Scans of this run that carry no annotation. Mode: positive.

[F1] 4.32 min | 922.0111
strong (>30%): 922.0117
medium (5-30%): 195.1111 154.0828 138.0970 622.0272 128.0726
weak (<5%): 156.1025 920.1740 789.9916 813.5496 725.4413 164.1084 915.7506 247.1459 399.7415 652.6122 915.2661 899.1245 560.6725 677.9776 302.1454 904.7374 389.2580 856.5406 891.5945 615.4033 634.7917 152.1128 668.8116 839.2632 312.6843 459.2733 700.6948 190.1155 281.6959 313.6894

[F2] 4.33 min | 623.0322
strong (>30%): 540.0060 623.0327 477.9877 558.0170
medium (5-30%): 393.9705 455.9861 475.9923 415.9724 331.9533 413.9747 541.0084 351.9587 289.9439 457.9808 291.9390
weak (<5%): 478.9837 353.9522 559.0139 290.9267 395.9642 333.9475 269.9373 373.9635 349.9626 311.9466 411.9801 125.9922 287.9458 391.9734 274.9329

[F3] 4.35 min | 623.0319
strong (>30%): 540.0052 623.0319 477.9889 558.0167
medium (5-30%): 475.9932 455.9868 393.9694 415.9716 413.9765 331.9526 541.0092 351.9588 289.9415 457.9839 353.9558
weak (<5%): 478.9933 287.9496 559.0226 291.9373 125.9924 373.9633 329.9581 395.9655 290.9283 391.9743 245.9351 269.9364 352.9468 274.9312 349.9635 309.9545 204.9736 333.9500

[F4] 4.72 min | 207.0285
strong (>30%): 149.0243 121.0298
medium (5-30%): 150.0330 120.0888 163.1213 185.0310 108.9966 150.9075

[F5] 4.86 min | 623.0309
strong (>30%): 540.0051 623.0306 477.9883 558.0159
medium (5-30%): 393.9711 475.9933 455.9871 413.9770 415.9732 541.0084 331.9534 351.9602 289.9437 457.9844 373.9618 269.9364 478.9891 329.9575
weak (<5%): 353.9547 395.9649 291.9375 309.9511 333.9472 287.9469 559.0176 290.9244 247.9335 352.9474 288.9331 349.9609 125.9917 248.9799 391.9730

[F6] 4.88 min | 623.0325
strong (>30%): 540.0065 623.0325 477.9885 558.0159
medium (5-30%): 475.9937 393.9696 455.9864 413.9775 415.9738 541.0090 331.9529 351.9605 289.9415 457.9826 395.9663 329.9575 373.9615
weak (<5%): 478.9885 353.9552 125.9927 287.9471 269.9373 291.9380 290.9273 559.0182 349.9630 333.9485 416.9573 245.9353 411.9766 311.9448

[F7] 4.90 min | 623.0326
strong (>30%): 540.0065 623.0333 477.9881 558.0154
medium (5-30%): 475.9952 455.9879 393.9686 415.9727 413.9763 541.0092 351.9585 331.9542 457.9829 289.9442 395.9633 291.9388
weak (<5%): 269.9358 333.9486 287.9457 478.9859 329.9594

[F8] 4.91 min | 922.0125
strong (>30%): 922.0087
medium (5-30%): 518.2949 777.0498 670.8271 733.4783
weak (<5%): 195.1141 696.8914 348.2423 918.9966 787.8176 798.6494 901.3360 644.0132 297.2645 530.9607 487.2955 156.1018 333.2211 887.8428 229.0721 649.0750 704.7326 914.3543 296.2557 297.2068 224.0914 154.0882 913.0357 472.0122 240.0579 280.1444 553.1187 605.0486 789.9851 496.9729 222.1181

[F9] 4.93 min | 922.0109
strong (>30%): 922.0157
medium (5-30%): 918.0629 708.6103 152.1070 403.9359 917.8672 285.1364 242.1191 162.0888 640.9498 678.0038 885.5938 626.9351 789.9819 915.4182 789.6995 289.1020 622.0080 297.2190 540.7163
weak (<5%): 820.4681 112.0944 301.0659 644.0272 703.9564 897.0728 911.7603 920.1059

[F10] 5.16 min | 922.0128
strong (>30%): 922.0110
medium (5-30%): 341.1270 359.1376 190.9541
weak (<5%): 213.9711 311.1277 509.3151 323.1179 377.1469 195.9587 172.9416 421.0884 360.1396 342.1291 789.9888 364.1448 510.3140 343.1362 288.9182 491.3006 208.9625 270.9137 361.1438 177.9465 192.9547 439.0935 310.8553 492.3235 136.9149 677.9763 443.0643 164.1059 655.2697 345.1195 210.9596 324.1155

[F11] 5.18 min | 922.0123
strong (>30%): 922.0120
medium (5-30%): 341.1294 190.9510 359.1372 213.9700
weak (<5%): 342.1289 311.1278 509.3119 323.1147 790.0027 208.9597 439.0984 421.0829 677.9832 192.9466 305.1114 491.3010 361.1302 195.9592 312.1263 527.3274 403.0781 343.1196 510.3244 364.1435 288.9266 565.9545 172.9424 154.9301 341.3935 492.3135 377.1515 344.1294 169.1936 210.9653 360.1448

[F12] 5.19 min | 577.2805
strong (>30%): 311.1243 142.9394
medium (5-30%): 312.1277
weak (<5%): 313.1294 144.9390 382.2760 243.1077 329.1369 160.9456

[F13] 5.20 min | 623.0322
strong (>30%): 540.0053 623.0310 477.9886 558.0161
medium (5-30%): 393.9692 475.9933 455.9868 413.9766 415.9704 541.0071 331.9529 351.9588 289.9419 457.9821
weak (<5%): 478.9855 353.9551 287.9466 559.0208 291.9379 269.9370 395.9665 373.9627 290.9267 329.9575

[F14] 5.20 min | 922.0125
strong (>30%): 922.0117
medium (5-30%): 341.1289 190.9515 359.1407
weak (<5%): 342.1293 311.1274 323.1145 789.9976 213.9678 509.3139 361.1365 491.3038 364.1469 172.9459 288.9204 439.0933 345.1222 677.9612 195.9630 343.1283 421.0852 208.9568 360.1459 311.9344 510.3198 305.1112 790.9951 236.9825 382.1519 458.1074 443.0808 177.9445 192.9518 594.2360 423.1043 215.9707

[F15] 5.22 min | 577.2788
strong (>30%): 311.1248 142.9388 312.1277
medium (5-30%): 329.1405
weak (<5%): 313.1260 144.9312 205.0802 196.1135 537.0097 122.9151 183.0698 228.1228 198.0778 136.9163

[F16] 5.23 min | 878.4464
strong (>30%): 341.1289 190.9530 359.1373
medium (5-30%): 311.1251 213.9683 323.1177 342.1316 208.9622 509.3160 172.9424 305.1039 288.9229 195.9558 377.1486 527.3333 343.1146
weak (<5%): 327.0984 439.0997 169.1888 270.9079 421.0596 325.1360 231.9795 360.1365 252.8970 491.3026 421.0942 136.9209 379.1499 352.1429 289.1393 361.1290 154.9314 491.2627 510.3110 164.1114

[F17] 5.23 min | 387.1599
strong (>30%): 190.9535
medium (5-30%): 136.9219 341.1288 172.9381 154.9319 208.9610 305.1065 323.1226 261.1752 192.9521 342.1353 174.9565 359.1366
weak (<5%): 344.8753 209.9583 210.9678 139.0214 100.0211 306.1547 177.1344 190.9097 241.1185 161.0708 208.0595 344.1292 228.9002 343.1258 169.0926 133.1022 184.8087

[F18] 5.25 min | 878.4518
strong (>30%): 341.1314 190.9510 359.1411 311.1212
medium (5-30%): 213.9697 342.1325 172.9430 323.1212 509.3178 364.1446 491.3097 270.9101 305.1136 343.1339 382.1562 360.1428 324.1227 377.1601 312.1276 510.3270 208.9643 599.2567 288.9190 192.9460 195.9565 154.9314
weak (<5%): 113.1365 142.9389 439.0896 177.9485 313.1198 818.3088 212.9595 425.0528 512.3214 323.0349

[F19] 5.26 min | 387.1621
strong (>30%): 190.9541 136.9214
medium (5-30%): 341.1281 154.9312 172.9424 208.9645 359.1344 261.1752 213.9693 344.8748 323.1197 210.9635 342.1325 360.1420 243.1646 192.9489
weak (<5%): 377.1637 156.9291 305.0977 153.0851 177.9432 192.8777 185.0950 195.9626 211.9692 364.1291 174.9602 231.9774

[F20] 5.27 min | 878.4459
strong (>30%): 341.1293 190.9526 359.1398 311.1267
medium (5-30%): 323.1185 195.9589 342.1310 213.9709 509.3189 208.9639 360.1403 492.3079 364.1433 270.9103 361.1367 288.9261 382.1555 343.1200 421.0898
weak (<5%): 136.9218 377.1523 306.1142 312.1346 599.2662 403.0830 172.9492 169.1979 177.9503 215.9619 491.2979 125.0589 346.1368 214.9744 305.1090 311.0798 675.7686

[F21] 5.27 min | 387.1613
strong (>30%): 190.9530 172.9441 136.9236
medium (5-30%): 341.1317 208.9647 305.1100 154.9345 359.1418 213.9684 344.8757 192.9544 279.1775 342.1349
weak (<5%): 261.1676 323.1212 343.1177 176.0047 183.1075 306.1141 138.9335 154.9087 209.9673 198.1265 264.9188

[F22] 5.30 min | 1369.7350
strong (>30%): 341.1299 421.0857 190.9539 439.0960 509.3140 359.1413 491.3029
medium (5-30%): 589.2791 288.9211 342.1273 422.0895 270.9108 323.1248 440.0997 208.9656 403.0773 457.0986 528.3396 527.3323 757.4681 590.2867 510.3235 343.1300 775.4636 509.2466 607.2784 441.0930 677.4980 172.9449 377.1513 458.1147 607.2267 379.1531 492.3105 758.4818 361.1331

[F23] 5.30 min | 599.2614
strong (>30%): 311.1240
medium (5-30%): 142.9386 312.1326 313.1194 329.1411 160.9314 558.0228 449.1307 543.7477
weak (<5%): 312.0682 197.9928

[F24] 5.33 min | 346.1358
strong (>30%): 190.9526 172.9431
medium (5-30%): 154.9338 136.9210 208.9599 305.1087 138.9146 209.1118 341.1187 243.1625 303.0084 95.0119 192.9506
weak (<5%): 156.9240 120.9211 235.1459 284.1913 343.1339 195.9583 261.1722

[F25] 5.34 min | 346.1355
strong (>30%): 190.9539
medium (5-30%): 154.9311 208.9686 136.9215 172.9424 341.1306 195.9575 190.9035 323.1219 342.1280 136.0843 213.9664 305.1035
weak (<5%): 222.1433 156.9150 261.1737 97.9932 344.0249 139.0600 159.0824 210.9692 243.1626

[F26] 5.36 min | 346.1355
strong (>30%): 190.9529 172.9428 136.9212
medium (5-30%): 154.9326 261.1748 213.9691 208.9662 136.9027 323.1106 154.8974
weak (<5%): 174.9441 157.1061 172.9090 180.0889

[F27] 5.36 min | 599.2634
strong (>30%): 311.1257
medium (5-30%): 142.9396 312.1233 313.1227 179.9766 123.0413 393.9664 418.9694 352.1519 199.9839 266.1022
weak (<5%): 373.9712 144.9316

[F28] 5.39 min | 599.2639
strong (>30%): 311.1245
medium (5-30%): 142.9382 312.1253 599.2669 313.1262 415.2339 243.1165 558.0231 191.9549
weak (<5%): 289.1399

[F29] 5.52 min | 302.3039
strong (>30%): 302.3041
medium (5-30%): 284.2956 106.0857 202.1765 190.9533 299.9056 154.9276 223.1095 217.1181 149.0600 269.1494 286.9977 112.9300 203.1086 136.9106 159.1113

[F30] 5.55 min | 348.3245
strong (>30%): 219.1746
medium (5-30%): 220.1798 190.9517 172.9440 346.3270 341.1325 234.1291 208.9625
weak (<5%): 309.2017 203.1437 192.8875 210.9579 136.9219 154.9364 180.0699 130.1580 252.0891 156.9209 194.9470 211.0966 219.1096 322.8205 331.1008

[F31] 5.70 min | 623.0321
strong (>30%): 540.0052 623.0309 477.9880 558.0149
medium (5-30%): 475.9931 393.9680 455.9862 413.9755 415.9705 541.0075 331.9528 351.9584 395.9637 457.9836 287.9474 289.9409 353.9534
weak (<5%): 559.0190 373.9620 352.9435 291.9378 478.9872 125.9908 290.9270 329.9540 333.9457 391.9756 269.9355 416.9615

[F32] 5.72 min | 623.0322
strong (>30%): 540.0058 623.0320 477.9884 558.0151
medium (5-30%): 393.9700 475.9929 455.9869 413.9753 331.9520 541.0106 415.9714 351.9587 289.9412 457.9843 291.9363 290.9275 353.9552
weak (<5%): 333.9497 478.9914 125.9927 287.9500 395.9655 269.9374 559.0167 373.9636 329.9594 349.9636 494.0032 354.9380 352.9390

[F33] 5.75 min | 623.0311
strong (>30%): 540.0051 623.0316 477.9897 558.0148
medium (5-30%): 393.9688 455.9866 475.9933 413.9783 415.9721 331.9534 541.0071 351.9586 289.9417 457.9849 353.9542 287.9482
weak (<5%): 291.9380 478.9935 373.9624 352.9429 559.0178 333.9496 395.9679 329.9528 494.0040 290.9277 269.9385 204.9732 414.9744 311.9446 411.9804 476.9932 416.9604

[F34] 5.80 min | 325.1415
strong (>30%): 209.1156
medium (5-30%): 237.1086 191.1026 107.0464 172.9424 190.0794 284.0696 210.1268 135.1159 125.0605 252.1250
weak (<5%): 121.1031 256.9464 165.0351 222.1099 311.8113 111.0456 187.0720

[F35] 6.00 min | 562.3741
strong (>30%): 104.1076 562.3707
medium (5-30%): 132.1007 105.1122
weak (<5%): 133.1068

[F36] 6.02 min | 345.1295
strong (>30%): 149.0235 303.0833
medium (5-30%): 345.1303 245.0776 304.0829 150.0279
weak (<5%): 289.0708 171.0076 305.0893

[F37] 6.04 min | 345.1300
strong (>30%): 149.0236 303.0841 345.1308
medium (5-30%): 245.0759 150.0295 304.0855 261.1414
weak (<5%): 133.0334 176.1131 107.0843 246.0791 190.9580 105.0725 279.1161 284.1549 320.1453 274.8896 280.1608

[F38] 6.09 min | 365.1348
strong (>30%): 365.1317
medium (5-30%): 105.0347 192.0175 301.1584 198.9533
weak (<5%): 228.0465 177.1615 273.1362 232.0708 143.0882 229.0012 267.0957 281.1374

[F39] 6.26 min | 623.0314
strong (>30%): 623.0323 540.0063 477.9897 558.0159
medium (5-30%): 393.9702 475.9936 455.9862 413.9747 415.9734 541.0108 331.9508 351.9598 289.9429 373.9644 457.9832 478.9895
weak (<5%): 559.0215 290.9252 353.9537 416.9677 329.9578 291.9370 494.0060 395.9640 391.9781 333.9467 287.9464

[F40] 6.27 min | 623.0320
strong (>30%): 540.0061 623.0307 477.9891 558.0162
medium (5-30%): 393.9695 475.9937 455.9853 413.9776 415.9717 331.9513 541.0090 289.9426 351.9590 457.9839 353.9546 478.9861 287.9485
weak (<5%): 125.9919 290.9272 395.9670 329.9573 333.9500 416.9645 269.9325 411.9827 274.9319 559.0199 373.9614 292.9233 247.9315

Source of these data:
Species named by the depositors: Coral
Mass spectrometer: Q Exactive
Project: Coral Organelles
MassIVE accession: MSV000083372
